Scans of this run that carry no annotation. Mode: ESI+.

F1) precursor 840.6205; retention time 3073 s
m/z	97.101	109.101	111.032	112.041	120.081	121.101	124.999	131.083	136.852	184.073	207.052	207.997	218.057	229.996	241.096	341.302	458.560	481.913	496.078	547.468	562.698	568.242	632.865	653.542	654.538	655.378	655.555	657.382	686.945	773.402	783.242
RelativeIntensity	2	3	2	2	2	3	3	2	2	100	13	4	17	2	4	3	2	2	2	4	2	2	2	4	3	3	15	93	2	3	2

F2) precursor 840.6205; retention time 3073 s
m/z	183.975	206.926	422.489	465.707	511.350	543.462	584.644	653.534	655.360	656.171	657.365	657.967	662.552	668.486	673.486	675.560	699.479	700.595	742.820	748.810	777.668	781.379	782.299	798.679	808.499	822.756	831.076
RelativeIntensity	3	6	10	5	4	6	8	7	51	13	100	6	5	9	11	11	9	17	6	18	5	98	11	3	10	11	10

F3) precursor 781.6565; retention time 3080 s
m/z	184.058	197.137	269.276	554.678	595.180	721.557	722.698	781.662
RelativeIntensity	64	14	5	4	11	4	100	15

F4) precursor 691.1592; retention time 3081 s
m/z	124.991	150.899	176.876	182.041	184.073	185.076	203.803	262.894	294.304	300.710	315.830	350.167	351.154	378.964	438.790	442.692	468.561	515.391	651.494	653.308	664.518
RelativeIntensity	3	3	4	3	100	5	4	4	3	3	3	4	6	4	4	3	3	4	4	4	3

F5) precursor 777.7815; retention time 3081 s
m/z	116.078	176.004	184.073	185.077	201.067	213.932	226.964	248.732	268.094	284.029	287.858	354.740	579.040	640.631	657.914	678.479
RelativeIntensity	6	6	100	13	6	5	6	5	6	5	6	5	5	7	5	5

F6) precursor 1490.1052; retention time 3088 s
m/z	706.696	707.631	720.647	732.662	746.562	758.579	759.590	772.666	782.599	783.680	796.566	915.667	941.656
RelativeIntensity	4	5	2	85	18	100	6	18	5	10	2	5	7

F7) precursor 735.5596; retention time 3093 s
m/z	125.000	184.073	185.077	186.077	187.081
RelativeIntensity	8	100	31	23	2

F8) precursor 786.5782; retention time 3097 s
m/z	125.000	127.004	184.073	185.077	186.077	187.081
RelativeIntensity	10	3	100	41	42	9

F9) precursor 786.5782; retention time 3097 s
m/z	184.017	185.003	185.973	187.061	188.080
RelativeIntensity	100	45	50	13	3

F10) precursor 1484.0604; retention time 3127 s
m/z	524.390	676.868	704.555	720.613	721.701	761.808	808.808	809.666	832.593	861.650	904.536	1173.671
RelativeIntensity	9	10	9	100	85	13	26	5	11	11	25	11

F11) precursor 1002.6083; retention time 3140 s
m/z	265.246	271.004	348.192	350.202	351.292	352.141	417.045	425.508	442.330	651.373	734.427	820.805	827.415	855.712	941.906	942.893	943.616	983.926	984.729
RelativeIntensity	23	36	18	41	58	11	33	17	60	63	20	35	31	19	25	14	7	98	100

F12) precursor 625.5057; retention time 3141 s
m/z	128.998	143.075	146.020	155.101	157.002	158.081	159.140	169.126	170.025	171.071	172.078	173.050	181.034	183.144	185.051	187.127	197.006	198.068	199.147	200.130	201.172	202.112	214.107	223.143	225.134	239.259	240.230	241.158	255.156	313.223	314.289	315.244	339.393	367.228	368.228	369.208
RelativeIntensity	8	12	8	8	14	8	15	11	8	10	9	10	8	11	10	10	13	9	9	8	13	9	9	9	11	13	17	9	9	46	100	42	9	8	10	12

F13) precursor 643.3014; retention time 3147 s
m/z	164.975	208.192	267.316	268.196	284.323	339.939	341.060	341.965	533.478	626.070	630.294
RelativeIntensity	11	7	49	8	5	5	3	51	17	100	4

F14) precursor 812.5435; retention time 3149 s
m/z	184.007	341.351	627.574	671.550	689.635	714.537	769.523
RelativeIntensity	4	2	81	84	7	13	100

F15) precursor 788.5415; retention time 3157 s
m/z	184.165	185.101	186.082	187.029	261.111	269.078	281.349	311.196	329.305	367.085	432.782	448.110	504.142	522.492	605.311	633.658	647.579	651.556	690.574	691.997	745.791	767.060	788.536
RelativeIntensity	14	7	4	7	9	3	9	14	7	9	8	3	15	12	12	6	3	22	25	10	8	4	100

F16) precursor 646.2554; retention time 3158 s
m/z	184.104	249.203	271.089	287.281	291.265	298.687	321.842	343.334	363.299	368.302	380.199	424.504	428.118	435.291	439.391	449.956	485.528	489.566	500.081	526.769	533.765	551.558	558.435	559.482	564.780	572.556	585.276	587.536	588.535	601.836	611.342	615.895	616.855	627.577	628.526	629.724
RelativeIntensity	4	9	5	4	5	7	6	8	36	5	8	5	4	3	3	10	10	7	7	8	5	8	6	19	4	10	11	7	6	3	3	18	7	100	82	21

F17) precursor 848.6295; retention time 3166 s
m/z	184.100	413.268	507.451	577.549	623.768	629.698	665.494	707.524	708.203	736.532	767.274	802.635	805.556	812.116	830.565
RelativeIntensity	66	45	34	15	61	76	32	23	100	69	30	48	86	47	83

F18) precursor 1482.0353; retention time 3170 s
m/z	104.138	115.156	137.000	154.111	184.073	229.740	252.833	486.811	600.503	724.787	929.694	1210.062	1240.115	1298.076	1370.735	1397.316
RelativeIntensity	5	5	6	5	100	5	5	5	15	5	5	5	5	16	5	5

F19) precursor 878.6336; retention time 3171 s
m/z	251.026	272.137	291.221	453.422	480.282	494.216	518.349	581.545	587.161	597.570	617.546	622.280	628.482	651.644	657.508	693.363	710.618	734.509	737.408	750.553	755.887	769.401	780.564	787.910	791.657	818.632	819.440	820.684	822.573	834.689	843.186	847.062	850.625	859.482	860.559	861.660
RelativeIntensity	9	12	8	14	11	37	22	11	7	11	13	13	17	100	9	20	15	15	16	11	10	16	31	9	19	11	27	22	31	11	12	15	18	11	100	10

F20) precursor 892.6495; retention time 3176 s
m/z	136.911	138.085	184.072	391.335	409.943	411.176	445.270	456.346	709.415	710.414	806.998
RelativeIntensity	5	4	17	5	6	6	5	6	100	14	5

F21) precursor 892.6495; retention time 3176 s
m/z	212.067	311.141	341.255	385.192	492.526	627.543	651.686	707.540	708.834	709.504	794.601	809.551	833.405	834.529	837.259	874.697
RelativeIntensity	2	3	2	6	3	3	3	3	4	100	6	3	50	4	6	7

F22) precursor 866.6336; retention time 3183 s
m/z	478.306	495.218	508.518	528.438	560.401	610.479	659.745	680.674	681.644	683.441	725.570	768.654	779.788	784.727	806.618	807.464	814.891	847.817	848.581	866.625
RelativeIntensity	6	2	2	11	3	4	2	4	6	13	100	3	5	6	13	10	2	3	10	6

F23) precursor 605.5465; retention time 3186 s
m/z	135.033	136.984	149.101	151.135	153.128	163.033	165.155	247.187	248.231	249.154	265.201	266.187	267.235	268.290	285.242	321.329	323.315	531.528	532.703	549.573	587.435	605.555
RelativeIntensity	2	1	2	2	1	1	2	7	1	2	38	5	13	2	1	7	3	4	1	1	1	100

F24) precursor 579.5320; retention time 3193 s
m/z	123.098	137.090	139.158	166.173	219.208	221.224	239.186	240.246	266.099	267.290	268.185	285.257	320.230	323.203	325.039	520.552	549.276	561.736	579.539
RelativeIntensity	3	4	3	1	1	5	15	2	1	14	1	1	1	1	1	2	2	3	100

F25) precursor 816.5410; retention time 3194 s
m/z	184.033	506.343	550.384	675.602	676.613	718.509	757.615	773.548
RelativeIntensity	32	2	4	100	4	15	13	4

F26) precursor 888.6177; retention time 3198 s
m/z	262.122	282.110	283.022	284.040	291.097	313.106	341.321	353.183	361.202	504.717	592.465	593.554	606.586	628.480	631.493	637.375	651.608	684.566	691.559	703.639	721.751	733.717	747.585	753.222	757.581	784.759	790.788	801.715	806.642	829.136	831.651	840.659	843.482	845.603	856.678	870.562
RelativeIntensity	34	10	76	9	5	5	19	5	13	7	6	6	26	49	8	8	15	8	5	51	9	5	59	10	6	7	6	8	100	8	6	9	5	46	8	23

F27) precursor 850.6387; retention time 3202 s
m/z	184.032	218.158	225.014	304.790	511.860	552.484	576.364	589.446	651.520	709.746	714.855	727.594	741.516	763.106	768.742	790.199	791.526	793.361	832.892
RelativeIntensity	89	22	47	16	42	13	34	48	20	87	10	74	48	100	15	7	48	36	14

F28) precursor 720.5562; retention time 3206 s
m/z	183.986	184.940	185.959	482.589	579.565	702.629
RelativeIntensity	100	20	11	2	11	3

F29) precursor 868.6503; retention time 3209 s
m/z	232.948	244.124	258.044	262.059	292.147	303.844	483.496	535.143	549.678	555.300	564.131	584.358	623.764	661.495	665.680	683.497	685.617	726.711	727.591	767.727	770.500	784.740	808.708	809.556	810.640	821.808	836.777	840.570	850.737	851.582	854.561
RelativeIntensity	2	2	2	2	8	3	3	3	4	7	4	12	5	6	4	12	13	37	100	2	4	6	6	18	4	8	4	4	10	6	3

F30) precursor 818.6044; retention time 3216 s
m/z	183.991	508.454	635.568	652.227	759.629
RelativeIntensity	100	2	19	2	97

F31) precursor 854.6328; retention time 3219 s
m/z	184.210	245.900	269.857	309.090	374.186	483.308	519.284	530.437	534.457	583.477	587.622	588.396	596.451	627.661	663.610	671.452	677.463	749.263	756.499	766.498	768.000	788.296	795.679	811.549	818.787	836.643	837.485
RelativeIntensity	29	7	5	19	15	13	14	12	21	4	7	24	18	38	34	16	4	7	55	22	22	12	93	14	13	100	10

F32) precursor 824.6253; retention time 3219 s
m/z	104.019	184.073	185.077	185.952	198.088	214.098	282.080	282.157	348.882	582.377	600.196	717.682
RelativeIntensity	4	100	14	4	7	4	4	3	4	4	4	4

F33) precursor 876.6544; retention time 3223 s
m/z	248.997	249.996	423.457	460.390	512.515	517.107	538.305	578.745	592.549	608.605	610.434	613.272	616.289	623.584	631.659	643.646	657.601	677.656	681.519	691.574	692.466	693.567	734.440	735.413	736.547	775.549	778.732	788.803	789.526	791.946	794.715	817.729	818.497	821.477	858.680	859.422
RelativeIntensity	17	8	10	8	9	9	22	8	15	12	15	11	18	15	9	8	10	8	9	66	11	16	22	100	12	11	12	11	22	16	17	30	12	10	33	22

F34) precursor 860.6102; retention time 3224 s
m/z	184.004	207.936	425.277	522.310	526.537	574.445	653.836	675.639	762.736	773.618
RelativeIntensity	100	3	2	5	3	3	4	18	2	9

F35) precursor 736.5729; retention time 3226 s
m/z	184.011	184.988	186.006
RelativeIntensity	100	32	15

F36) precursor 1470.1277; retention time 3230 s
m/z	734.703	735.619	736.577	748.659	749.651	750.616	917.625	918.661	919.669	1410.215	1411.121
RelativeIntensity	87	100	32	12	16	5	4	7	2	4	3

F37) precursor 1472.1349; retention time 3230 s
m/z	125.000	184.073	185.077	186.077
RelativeIntensity	5	100	22	11

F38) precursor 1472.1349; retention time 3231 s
m/z	461.286	477.292	698.926	734.604	735.869	736.753	737.679	748.659	750.613	751.722	752.769	822.649	879.348	919.891	1005.408	1113.469	1166.836	1262.837	1413.028	1422.185
RelativeIntensity	3	4	4	31	62	100	65	11	16	6	7	8	2	3	2	2	5	5	8	40

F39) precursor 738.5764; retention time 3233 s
m/z	125.000	184.073	185.077	186.077	187.081
RelativeIntensity	4	100	42	43	9

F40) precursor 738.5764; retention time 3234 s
m/z	183.943	184.958	186.005	187.060	188.047	614.810
RelativeIntensity	100	51	58	14	3	3

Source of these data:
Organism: Mus musculus
Instrument: LTQ Orbitrap Velos
Preparation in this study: MPLEx chloroform/methanol extraction of homogenized cortex, lipid phase analysed by reversed-phase LC-MS/MS (C18 HSS T3 150 mm column), positive mode, LTQ Orbitrap Velos.
This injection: material: brain cortex; treatment: wild-type West Nile virus; strain: C57BL/6J; time: 4 days; extract: MPLEx chloroform/methanol, lipid phase; method: LC-MS/MS lipidomics, positive mode, C18 150 mm
Study: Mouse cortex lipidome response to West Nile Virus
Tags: omics, lipidomics, WNV
